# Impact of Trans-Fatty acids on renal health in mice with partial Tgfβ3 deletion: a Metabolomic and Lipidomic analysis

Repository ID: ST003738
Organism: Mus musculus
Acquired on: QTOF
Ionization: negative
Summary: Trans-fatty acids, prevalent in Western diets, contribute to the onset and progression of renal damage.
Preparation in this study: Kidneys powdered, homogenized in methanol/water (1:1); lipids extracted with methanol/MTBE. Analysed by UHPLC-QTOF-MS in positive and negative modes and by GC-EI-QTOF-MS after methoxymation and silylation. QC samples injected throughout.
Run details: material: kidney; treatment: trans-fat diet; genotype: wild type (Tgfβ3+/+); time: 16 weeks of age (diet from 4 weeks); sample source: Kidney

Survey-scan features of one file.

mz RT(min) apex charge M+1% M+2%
203.890 31.29 1.0e3 - - -
217.953 31.29 1.0e3 - - -
352.924 31.29 9.8e2 - - -
579.809 31.29 9.6e2 - - -
260.863 31.29 9.4e2 - - -
225.915 31.30 1.2e3 - - -
367.902 31.30 1.1e3 - - -
57.961 31.30 1.1e3 - - -
552.794 31.30 9.9e2 - - -
404.860 31.32 1.2e3 - - -
148.949 31.32 1.2e3 - - -
470.843 31.32 1.0e3 - - -
439.817 31.34 9.8e2 - - -
166.923 31.35 1.3e3 - - -
452.850 31.37 1.1e3 - - -
308.906 31.39 1.0e3 - - -
225.026 31.40 1.0e3 - - -
305.863 31.42 2.0e3 - - -
178.978 31.42 1.2e3 - - -
413.001 31.42 1.1e3 - - -
308.860 31.44 2.0e3 - - -
213.916 31.44 1.7e3 - - -
140.996 31.44 1.1e3 - - -
602.794 31.44 1.0e3 - - -
173.909 31.44 9.8e2 - - -
257.919 31.45 1.4e3 - - -
290.933 31.45 1.1e3 - - -
342.852 31.47 1.3e3 - - -
393.172 31.47 1.3e3 - - -
295.990 31.49 1.4e3 - - -
191.001 31.49 1.3e3 - - -
309.858 31.49 1.3e3 - - -
303.882 31.49 1.2e3 - - -
305.913 31.49 1.1e3 - - -
404.854 31.50 1.5e3 - - -
151.893 31.50 1.1e3 - - -
800.117 31.50 9.9e2 - - -
550.973 31.50 9.5e2 - - -
293.878 31.52 1.1e3 - - -
181.992 31.52 1.0e3 - - -
448.974 31.52 9.8e2 - - -
236.948 31.55 1.3e3 - - -
141.888 31.55 1.2e3 - - -
556.812 31.55 1.1e3 - - -
328.844 31.55 9.5e2 - - -
312.172 31.57 1.6e3 - - -
144.870 31.57 1.3e3 - - -
446.906 31.57 1.2e3 - - -
128.932 31.57 1.1e3 - - -
229.917 31.57 9.8e2 - - -
172.867 31.59 2.4e3 - - -
598.850 31.59 1.0e3 - - -
378.080 31.59 9.8e2 - - -
591.770 31.59 9.6e2 - - -
123.005 31.60 1.7e3 - - -
295.988 31.60 1.4e3 - - -
218.984 31.60 1.3e3 - - -
166.994 31.62 2.7e3 - - -
170.871 31.62 2.1e3 - - -
900.948 31.62 1.1e3 - - -
306.861 31.62 1.1e3 - - -
788.944 31.62 9.6e2 - - -
233.945 31.64 1.2e3 - - -
221.025 31.64 1.1e3 - - -
426.891 31.64 1.1e3 - - -
604.798 31.64 9.4e2 - - -
482.814 31.65 2.0e3 - - -
344.861 31.65 1.2e3 - - -
162.933 31.65 1.2e3 - - -
257.922 31.65 1.1e3 - - -
255.939 31.65 9.4e2 - - -
303.861 31.67 1.1e3 - - -
278.908 31.67 1.1e3 - - -
451.969 31.67 1.0e3 - - -
815.098 31.67 9.5e2 - - -
219.951 31.69 1.8e3 - - -
178.977 31.69 1.3e3 - - -
276.897 31.69 1.2e3 - - -
166.866 31.69 1.1e3 - - -
305.914 31.69 1.0e3 - - -
350.860 31.70 1.8e3 - - -
225.897 31.70 1.1e3 - - -
291.884 31.70 1.1e3 - - -
152.978 31.70 9.8e2 - - -
318.892 31.70 9.6e2 - - -
224.907 31.74 1.6e3 - - -
404.856 31.74 1.3e3 - - -
184.921 31.74 1.2e3 - - -
121.030 31.74 1.1e3 - - -
670.778 31.74 1.1e3 - - -
170.911 31.74 1.0e3 - - -
297.827 31.74 9.6e2 - - -
595.966 31.74 9.5e2 - - -
293.878 31.74 9.5e2 - - -
152.898 31.75 1.8e3 - - -
295.991 31.75 1.7e3 - - -
164.837 31.75 1.2e3 - - -
494.873 31.75 1.0e3 - - -
838.942 31.75 1.0e3 - - -
337.869 31.75 9.9e2 - - -
